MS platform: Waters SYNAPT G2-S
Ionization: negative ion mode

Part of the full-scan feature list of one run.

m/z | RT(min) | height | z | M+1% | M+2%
596.133 | 2.57 | 4.7e2 | - | - | -
229.017 | 2.57 | 3.4e2 | - | - | -
239.072 | 2.57 | 3.1e2 | - | - | -
301.057 | 2.57 | 2.4e2 | - | - | -
294.098 | 2.60 | 1.6e3 | - | - | -
332.118 | 2.60 | 1.2e3 | - | - | -
376.144 | 2.60 | 1.0e3 | 1 | 37 | -
427.071 | 2.60 | 8.3e2 | - | - | -
445.170 | 2.60 | 7.0e2 | - | - | -
407.983 | 2.60 | 6.6e2 | - | - | -
669.203 | 2.60 | 6.2e2 | - | - | -
343.140 | 2.60 | 5.6e2 | - | - | -
387.129 | 2.61 | 8.8e2 | - | - | -
417.084 | 2.61 | 6.5e2 | - | - | -
134.037 | 2.61 | 6.4e2 | - | - | -
331.140 | 2.61 | 6.3e2 | - | - | -
373.113 | 2.61 | 4.6e2 | - | - | -
651.121 | 2.61 | 3.9e2 | - | - | -
269.139 | 2.61 | 3.1e2 | - | - | -
510.998 | 2.61 | 2.3e2 | - | - | -
252.051 | 2.63 | 3.8e3 | - | - | -
107.050 | 2.63 | 2.4e3 | - | - | -
461.108 | 2.63 | 2.3e3 | - | - | -
253.051 | 2.63 | 1.9e3 | - | - | -
151.039 | 2.63 | 1.8e3 | - | - | -
201.113 | 2.63 | 1.8e3 | - | - | -
179.034 | 2.63 | 1.7e3 | - | - | -
264.089 | 2.63 | 1.1e3 | - | - | -
449.106 | 2.63 | 9.6e2 | - | - | -
227.091 | 2.63 | 4.9e2 | - | - | -
387.093 | 2.63 | 4.5e2 | - | - | -
612.167 | 2.63 | 4.2e2 | - | - | -
191.034 | 2.63 | 3.8e2 | - | - | -
440.992 | 2.63 | 3.7e2 | - | - | -
301.087 | 2.63 | 3.3e2 | - | - | -
405.212 | 2.65 | 3.1e3 | - | - | -
378.158 | 2.65 | 1.2e3 | - | - | -
225.076 | 2.65 | 1.2e3 | - | - | -
269.044 | 2.65 | 8.8e2 | - | - | -
431.191 | 2.65 | 8.6e2 | - | - | -
271.155 | 2.65 | 7.4e2 | - | - | -
399.038 | 2.65 | 6.6e2 | 1 | 33 | -
358.198 | 2.65 | 4.7e2 | - | - | -
397.150 | 2.67 | 3.2e3 | - | - | -
228.124 | 2.67 | 2.1e3 | - | - | -
292.121 | 2.67 | 1.3e3 | - | - | -
187.097 | 2.67 | 1.1e3 | - | - | -
419.135 | 2.67 | 8.6e2 | - | - | -
309.145 | 2.67 | 7.8e2 | - | - | -
141.055 | 2.67 | 6.6e2 | - | - | -
244.992 | 2.67 | 6.3e2 | - | - | -
379.034 | 2.67 | 5.2e2 | - | - | -
257.048 | 2.67 | 3.9e2 | - | - | -
283.117 | 2.67 | 3.6e2 | - | - | -
367.144 | 2.67 | 3.1e2 | - | - | -
241.108 | 2.68 | 3.3e3 | - | - | -
215.092 | 2.68 | 3.0e3 | - | - | -
333.155 | 2.68 | 2.7e3 | - | - | -
337.038 | 2.68 | 2.6e3 | 1 | 21 | -
171.102 | 2.68 | 2.3e3 | - | - | -
609.182 | 2.68 | 1.4e3 | - | - | -
273.170 | 2.68 | 1.2e3 | - | - | -
245.140 | 2.68 | 8.4e2 | - | - | -
369.118 | 2.68 | 5.5e2 | - | - | -
324.143 | 2.68 | 3.6e2 | - | - | -
695.180 | 2.68 | 3.3e2 | - | - | -
237.075 | 2.68 | 3.1e2 | - | - | -
277.155 | 2.68 | 2.8e2 | - | - | -
213.113 | 2.68 | 2.7e2 | - | - | -
261.043 | 2.68 | 2.6e2 | - | - | -
252.979 | 2.68 | 2.2e2 | - | - | -
365.083 | 2.70 | 3.2e3 | - | - | -
379.196 | 2.70 | 2.1e3 | - | - | -
127.076 | 2.70 | 2.0e3 | - | - | -
665.172 | 2.70 | 1.7e3 | 1 | 33 | -
404.193 | 2.70 | 1.4e3 | - | - | -
145.065 | 2.70 | 9.8e2 | - | - | -
590.282 | 2.70 | 9.4e2 | 1 | 47 | -
477.177 | 2.70 | 8.0e2 | - | - | -
565.119 | 2.70 | 6.9e2 | - | - | -
229.181 | 2.70 | 5.8e2 | - | - | -
611.105 | 2.70 | 4.1e2 | - | - | -
139.039 | 2.70 | 4.1e2 | - | - | -
318.101 | 2.70 | 2.6e2 | - | - | -
206.081 | 2.72 | 3.4e3 | - | - | -
371.134 | 2.72 | 2.8e3 | - | - | -
187.007 | 2.72 | 1.1e3 | - | - | -
231.124 | 2.72 | 7.9e2 | - | - | -
257.139 | 2.72 | 7.7e2 | - | - | -
402.042 | 2.72 | 5.6e2 | - | - | -
229.108 | 2.72 | 4.7e2 | - | - | -
254.049 | 2.73 | 4.0e3 | 1 | 19 | -
113.024 | 2.73 | 4.0e3 | - | - | -
218.996 | 2.73 | 3.3e3 | - | - | -
253.050 | 2.73 | 2.8e3 | - | - | -
488.156 | 2.73 | 2.6e3 | - | - | -
418.207 | 2.73 | 2.4e3 | - | - | -
549.160 | 2.73 | 2.1e3 | - | - | -
385.113 | 2.73 | 2.0e3 | - | - | -
306.137 | 2.73 | 1.9e3 | - | - | -
216.981 | 2.73 | 1.5e3 | - | - | -
162.022 | 2.73 | 1.4e3 | - | - | -
259.994 | 2.73 | 8.5e2 | - | - | -
395.135 | 2.73 | 5.7e2 | - | - | -
197.082 | 2.73 | 5.6e2 | - | - | -
204.029 | 2.73 | 4.7e2 | - | - | -
301.165 | 2.73 | 4.7e2 | - | - | -
226.017 | 2.73 | 3.9e2 | - | - | -
593.149 | 2.73 | 3.7e2 | - | - | -
289.001 | 2.73 | 3.3e2 | - | - | -
669.207 | 2.73 | 2.9e2 | - | - | -
111.081 | 2.75 | 2.1e3 | - | - | -
256.118 | 2.75 | 1.4e3 | - | - | -
242.012 | 2.75 | 1.3e3 | - | - | -
427.197 | 2.75 | 1.1e3 | - | - | -
320.116 | 2.75 | 9.9e2 | - | - | -
395.028 | 2.75 | 8.9e2 | - | - | -
215.128 | 2.75 | 7.8e2 | - | - | -
367.012 | 2.75 | 7.6e2 | - | - | -
441.174 | 2.75 | 6.4e2 | - | - | -
429.209 | 2.75 | 5.5e2 | - | - | -
465.101 | 2.75 | 4.2e2 | - | - | -
447.222 | 2.75 | 2.9e2 | - | - | -
429.048 | 2.75 | 2.8e2 | - | - | -
402.157 | 2.75 | 2.6e2 | - | - | -
200.986 | 2.75 | 2.6e2 | - | - | -
455.095 | 2.78 | 2.6e3 | - | - | -
307.140 | 2.78 | 1.5e3 | - | - | -
332.117 | 2.78 | 1.1e3 | - | - | -
681.129 | 2.78 | 5.1e2 | - | - | -
593.068 | 2.78 | 4.5e2 | - | - | -
313.165 | 2.78 | 3.1e2 | - | - | -
429.176 | 2.80 | 2.0e3 | - | - | -
405.175 | 2.80 | 1.4e3 | - | - | -
378.157 | 2.80 | 1.2e3 | - | - | -
282.967 | 2.80 | 9.9e2 | - | - | -
270.007 | 2.80 | 9.1e2 | - | - | -
626.145 | 2.80 | 6.4e2 | - | - | -
261.134 | 2.80 | 6.4e2 | - | - | -
137.024 | 2.80 | 5.8e2 | - | - | -
461.073 | 2.80 | 4.1e2 | - | - | -
245.468 | 2.80 | 2.8e2 | - | - | -
362.163 | 2.80 | 2.6e2 | - | - | -
677.117 | 2.81 | 4.0e3 | 1 | 25 | -
380.174 | 2.81 | 3.0e3 | 1 | 18 | -
535.181 | 2.81 | 2.9e3 | 1 | 27 | -
255.066 | 2.81 | 2.6e3 | - | - | -
699.099 | 2.81 | 2.2e3 | - | - | -
243.124 | 2.81 | 1.1e3 | - | - | -
195.066 | 2.81 | 7.0e2 | - | - | -
258.134 | 2.81 | 6.4e2 | - | - | -
136.039 | 2.81 | 5.1e2 | - | - | -
491.032 | 2.81 | 4.9e2 | - | - | -
612.174 | 2.81 | 3.9e2 | - | - | -
289.072 | 2.81 | 3.0e2 | - | - | -
437.164 | 2.81 | 2.7e2 | - | - | -
167.070 | 2.81 | 2.3e2 | - | - | -
453.079 | 2.83 | 3.6e3 | - | - | -
253.050 | 2.83 | 2.4e3 | - | - | -
666.089 | 2.83 | 2.1e3 | - | - | -
243.122 | 2.83 | 2.1e3 | - | - | -
587.145 | 2.83 | 1.7e3 | - | - | -
377.196 | 2.83 | 1.6e3 | - | - | -
620.156 | 2.83 | 1.1e3 | 1 | 36 | -
291.134 | 2.83 | 6.9e2 | - | - | -
521.166 | 2.83 | 6.0e2 | - | - | -
254.103 | 2.83 | 5.4e2 | - | - | -
714.109 | 2.83 | 5.2e2 | - | - | -
307.174 | 2.83 | 4.2e2 | - | - | -
626.084 | 2.83 | 4.1e2 | - | - | -
377.179 | 2.83 | 3.3e2 | - | - | -
403.196 | 2.85 | 3.5e3 | 1 | 23 | -
121.065 | 2.85 | 3.3e3 | - | - | -
549.160 | 2.85 | 2.5e3 | - | - | -
293.015 | 2.85 | 2.2e3 | 1 | 19 | 18
348.148 | 2.85 | 1.6e3 | - | - | -
373.149 | 2.85 | 1.4e3 | - | - | -
392.138 | 2.85 | 1.2e3 | - | - | -
263.149 | 2.85 | 1.0e3 | - | - | -
324.968 | 2.85 | 8.3e2 | - | - | -
202.108 | 2.85 | 8.3e2 | - | - | -
593.072 | 2.85 | 7.2e2 | - | - | -
339.035 | 2.85 | 5.5e2 | - | - | -
358.198 | 2.85 | 5.3e2 | - | - | -
272.991 | 2.85 | 5.1e2 | - | - | -
245.501 | 2.85 | 4.1e2 | - | - | -
304.121 | 2.85 | 4.1e2 | - | - | -
277.002 | 2.85 | 3.4e2 | - | - | -
513.013 | 2.87 | 3.0e3 | 1 | 31 | 11
495.975 | 2.87 | 1.8e3 | 1 | 26 | 17
458.021 | 2.87 | 1.2e3 | - | - | -
291.958 | 2.87 | 9.8e2 | - | - | -
187.133 | 2.87 | 8.5e2 | - | - | -
251.103 | 2.87 | 7.0e2 | - | - | -
462.967 | 2.87 | 6.7e2 | - | - | -
762.167 | 2.87 | 6.4e2 | - | - | -
528.987 | 2.87 | 6.0e2 | - | - | -
429.214 | 2.87 | 3.9e2 | - | - | -
212.482 | 2.87 | 3.7e2 | - | - | -
367.142 | 2.87 | 3.4e2 | - | - | -
